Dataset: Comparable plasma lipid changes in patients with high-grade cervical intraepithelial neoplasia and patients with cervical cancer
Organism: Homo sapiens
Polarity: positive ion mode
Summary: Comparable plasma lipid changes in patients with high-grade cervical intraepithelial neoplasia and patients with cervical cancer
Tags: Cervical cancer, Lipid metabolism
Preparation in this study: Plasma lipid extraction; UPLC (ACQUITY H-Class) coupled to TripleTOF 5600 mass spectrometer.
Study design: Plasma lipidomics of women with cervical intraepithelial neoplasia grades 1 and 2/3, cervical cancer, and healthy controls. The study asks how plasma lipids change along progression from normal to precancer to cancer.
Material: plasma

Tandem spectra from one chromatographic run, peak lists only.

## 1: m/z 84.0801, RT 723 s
{84.0439, 11},{84.0569, 11},{84.0789, 67},{84.0828, 100}

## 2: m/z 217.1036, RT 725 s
{98.9745, 9},{98.9787, 17},{157.0258, 9},{158.0011, 13},{158.0047, 17},{158.0136, 48},{158.0171, 35},{175.9806, 9},{217.1024, 100},{217.1065, 65}

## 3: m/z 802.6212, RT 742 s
{743.0946, 4},{743.2525, 4},{746.5341, 4},{749.7068, 4},{802.6102, 97},{802.6182, 96},{802.6302, 100}

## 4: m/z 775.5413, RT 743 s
{184.0723, 3},{775.5322, 89},{775.5401, 100}

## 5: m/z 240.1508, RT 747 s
{70.0714, 16},{127.0808, 33},{180.9725, 33},{180.9801, 51},{181.1322, 33},{240.1498, 100}

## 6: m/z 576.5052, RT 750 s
{280.1629, 5},{470.8711, 5},{473.2348, 5},{488.9337, 5},{489.0587, 5},{517.2400, 5},{532.8148, 5},{532.8572, 5},{576.5067, 100}

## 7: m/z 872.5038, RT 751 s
{872.4841, 100},{872.4924, 71},{872.5091, 61},{872.5216, 71},{872.5300, 50},{872.5466, 20},{872.5675, 25},{872.6218, 25},{872.6510, 20},{872.6635, 20},{872.6719, 20},{872.7010, 25},{872.7094, 16}

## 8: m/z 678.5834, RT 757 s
{59.0623, 29},{678.5803, 100},{678.5913, 85}

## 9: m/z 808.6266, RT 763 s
{556.8915, 2},{641.5002, 2},{748.5780, 2},{749.5447, 5},{808.6220, 44},{808.6301, 100}

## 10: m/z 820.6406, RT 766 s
{762.5718, 18},{762.5913, 54},{762.6108, 22},{762.6186, 36},{788.6194, 9},{820.6361, 100},{820.6442, 74}

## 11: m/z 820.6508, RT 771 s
{762.5675, 23},{762.5909, 62},{762.6144, 46},{762.6299, 13},{820.6438, 100},{820.6519, 74}

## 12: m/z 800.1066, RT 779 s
{788.6149, 54},{789.5992, 65},{789.6151, 54},{789.6310, 73},{800.1033, 100}

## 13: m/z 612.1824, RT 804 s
{612.1390, 10},{612.1670, 58},{612.1740, 100},{612.1880, 84},{612.2020, 58},{612.2090, 31},{612.3558, 10},{612.3873, 21},{612.4432, 10},{612.4747, 21},{612.4852, 26},{612.5026, 42},{612.5167, 26},{612.5551, 10},{612.5691, 10}

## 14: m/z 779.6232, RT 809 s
{59.0622, 4},{779.6232, 100}

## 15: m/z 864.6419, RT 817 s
{821.6437, 13},{864.6394, 100},{864.6477, 86}

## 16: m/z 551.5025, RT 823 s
{551.2153, 5},{551.3348, 7},{551.3547, 12},{551.4011, 5},{551.4243, 5},{551.4774, 52},{551.4841, 73},{551.4907, 100},{551.4973, 82},{551.5040, 97},{551.5239, 27},{551.5936, 5},{551.6035, 7},{551.6168, 13},{551.6301, 23},{551.6400, 17},{551.6500, 10}

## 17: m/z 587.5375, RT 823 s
{313.2613, 21},{314.2699, 21},{314.2824, 37},{552.4865, 42},{552.4932, 53},{552.4998, 63},{552.5065, 74},{552.5164, 37},{552.5330, 26},{570.4980, 21},{587.5408, 100}

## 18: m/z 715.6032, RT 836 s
{212.1387, 9},{369.3468, 18},{369.3523, 22},{370.3413, 22},{370.3468, 18},{370.3522, 31},{370.3631, 22},{715.6122, 100}

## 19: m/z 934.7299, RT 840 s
{876.6462, 25},{876.6546, 40},{876.6671, 32},{876.6755, 62},{876.7006, 43},{934.7172, 51},{934.7258, 63},{934.7344, 71},{934.7430, 100}

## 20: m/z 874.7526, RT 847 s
{787.6631, 47},{816.6215, 40},{816.6660, 44},{816.6740, 74},{816.6821, 55},{874.7438, 100},{874.7563, 98}

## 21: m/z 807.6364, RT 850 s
{177.1708, 4},{807.6359, 86},{807.6479, 100}

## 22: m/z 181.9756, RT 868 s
{121.9541, 15},{121.9650, 15},{139.9635, 38},{139.9702, 31},{163.9594, 15},{163.9649, 31},{163.9703, 46},{181.9740, 100}

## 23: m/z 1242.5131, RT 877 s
{1242.4471, 10},{1242.4771, 19},{1242.4969, 49},{1242.5120, 62},{1242.5269, 100},{1242.5518, 51},{1242.5717, 19},{1242.5867, 8},{1242.7859, 5},{1242.8755, 6},{1242.9403, 5},{1242.9801, 29},{1243.0000, 37},{1243.0100, 37}

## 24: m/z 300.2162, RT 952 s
{133.0896, 18},{177.1084, 11},{283.1649, 59},{283.1745, 100},{283.1863, 29},{283.2482, 11},{284.0477, 11}

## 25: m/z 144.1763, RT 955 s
{60.0480, 38},{102.0909, 69},{102.0951, 31},{144.1771, 100}

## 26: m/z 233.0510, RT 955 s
{156.0042, 18},{173.0242, 24},{173.0298, 59},{173.0354, 47},{173.0391, 35},{175.0111, 11},{233.0507, 100}

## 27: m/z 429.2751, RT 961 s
{59.0646, 17},{59.0690, 17},{88.1137, 11},{371.1687, 11},{429.2697, 100},{429.2784, 89}

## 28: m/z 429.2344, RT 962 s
{59.0634, 37},{371.1550, 18},{371.2204, 18},{429.2345, 100}

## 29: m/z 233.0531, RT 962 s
{114.9840, 11},{132.0049, 11},{156.0129, 11},{173.0316, 100},{173.0353, 55},{175.0035, 11},{218.0068, 5},{218.1153, 5},{233.0527, 95},{233.0570, 89}

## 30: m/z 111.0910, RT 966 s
{55.0574, 5},{68.0520, 10},{68.0590, 5},{69.0663, 5},{69.0710, 5},{69.9320, 5},{70.0632, 5},{70.0715, 5},{81.0553, 5},{83.0660, 5},{93.0850, 5},{96.0693, 5},{111.0889, 58},{111.0919, 100}

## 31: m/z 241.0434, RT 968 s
{140.0002, 27},{163.9973, 23},{180.9746, 12},{181.0184, 46},{181.0240, 77},{181.0298, 38},{182.9931, 27},{241.0421, 100}

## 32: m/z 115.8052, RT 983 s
{72.0824, 6},{74.0984, 100}

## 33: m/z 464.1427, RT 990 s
{447.0905, 30},{447.0995, 60},{447.1085, 100},{447.1144, 85},{447.1264, 70},{464.1383, 85},{464.1443, 90}

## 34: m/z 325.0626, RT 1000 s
{88.1107, 100}

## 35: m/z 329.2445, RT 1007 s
{98.9853, 33},{174.9882, 41},{174.9919, 50},{176.9881, 25},{250.9962, 33},{252.9901, 41},{252.9968, 33},{329.2443, 100},{329.2495, 100}

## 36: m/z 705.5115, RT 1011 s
{623.9450, 10},{705.5079, 100},{705.5154, 73}

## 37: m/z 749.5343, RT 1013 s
{749.3223, 23},{749.3996, 23},{749.4113, 33},{749.4229, 23},{749.4344, 23},{749.4808, 28},{749.5002, 61},{749.5118, 100},{749.5195, 95},{749.5311, 79},{749.5389, 100},{749.5621, 56},{749.5698, 33},{749.5776, 33},{749.6433, 28},{749.6974, 11}

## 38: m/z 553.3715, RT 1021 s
{553.1481, 16},{553.1813, 28},{553.2046, 22},{553.2711, 28},{553.3076, 16},{553.3575, 95},{553.3641, 77},{553.3707, 72},{553.3774, 61},{553.3840, 100},{553.3973, 45},{553.4106, 28},{553.4372, 22},{553.4505, 22},{553.4971, 34}

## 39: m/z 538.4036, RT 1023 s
{281.0531, 25},{505.1119, 19},{521.1267, 19},{522.1464, 13},{538.4040, 100}

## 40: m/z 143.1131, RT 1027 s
{55.9679, 5},{84.0811, 17},{101.0995, 11},{101.1094, 22},{102.0892, 17},{125.1310, 11},{143.1101, 28},{143.1134, 72},{143.1168, 100}

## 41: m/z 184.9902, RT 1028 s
{81.0515, 33},{84.0799, 100},{142.9361, 33},{142.9632, 33},{166.9655, 33},{167.9711, 84},{184.9884, 84},{184.9922, 100}

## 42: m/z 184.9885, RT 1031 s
{84.0824, 80},{142.9411, 61},{142.9681, 39},{143.9666, 61},{166.9672, 39},{167.1114, 39},{170.0982, 39},{184.9882, 100}

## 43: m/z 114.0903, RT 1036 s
{55.0240, 4},{57.9364, 4},{58.0396, 4},{68.0568, 4},{69.0664, 4},{69.0770, 4},{70.0456, 4},{71.0770, 4},{72.0427, 4},{72.0799, 4},{79.0555, 7},{86.0097, 4},{86.0962, 4},{96.0778, 4},{114.0889, 100},{114.0934, 62}

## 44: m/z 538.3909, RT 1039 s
{505.1175, 20},{521.1292, 25},{536.7129, 15},{538.3901, 100}

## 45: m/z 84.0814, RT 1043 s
{84.0450, 5},{84.0540, 2},{84.0812, 100},{84.0838, 81}

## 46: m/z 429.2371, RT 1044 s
{59.0590, 11},{371.2342, 17},{429.2319, 100},{429.2407, 67}

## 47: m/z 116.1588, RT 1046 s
{58.0673, 2},{72.0819, 5},{72.0867, 3},{74.0979, 100}

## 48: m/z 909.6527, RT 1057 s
{909.4196, 11},{909.5389, 16},{909.5602, 22},{909.6198, 50},{909.6284, 50},{909.6412, 72},{909.6539, 100},{909.6667, 66},{909.6795, 84},{909.7647, 28},{909.7775, 16},{909.7946, 34},{910.0460, 11}

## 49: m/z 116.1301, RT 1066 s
{72.0856, 5},{74.0980, 100}

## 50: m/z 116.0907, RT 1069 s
{72.0845, 6},{74.0980, 100}

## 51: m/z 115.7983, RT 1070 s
{72.0820, 5},{74.0979, 100}

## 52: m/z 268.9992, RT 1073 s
{104.9919, 26},{104.9962, 22},{105.0266, 19},{105.0295, 16},{128.9545, 13},{186.9922, 45},{186.9980, 29},{187.0019, 22},{187.0347, 16},{268.9962, 100},{269.0032, 71}

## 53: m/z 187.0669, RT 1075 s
{88.0233, 51},{104.9933, 67},{105.0251, 84},{105.0295, 100},{145.0893, 33},{145.0961, 51},{169.9655, 84}

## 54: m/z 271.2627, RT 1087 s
{55.0595, 4},{57.0385, 4},{121.1021, 4},{121.9541, 4},{124.1168, 4},{128.9481, 4},{135.1153, 4},{139.1090, 4},{141.1108, 4},{253.2242, 7},{271.2603, 100},{271.2650, 52}

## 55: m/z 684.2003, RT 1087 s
{341.0103, 5},{355.0613, 5},{429.0735, 5},{429.0823, 11},{429.0999, 11},{498.7872, 5},{520.9073, 5},{537.0638, 5},{550.3404, 5},{559.7873, 5},{560.8976, 5},{562.8234, 5},{595.5618, 5},{621.8824, 5},{684.1905, 78},{684.1979, 100},{684.2053, 67}

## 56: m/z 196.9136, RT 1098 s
{113.0331, 71},{152.9273, 43},{155.0751, 43},{196.9098, 43},{196.9138, 100}

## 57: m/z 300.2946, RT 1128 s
{89.0551, 7},{177.1125, 13},{283.1630, 24},{283.1725, 100},{283.1773, 84},{283.1844, 46},{283.2177, 7},{283.2629, 7},{300.2902, 13}
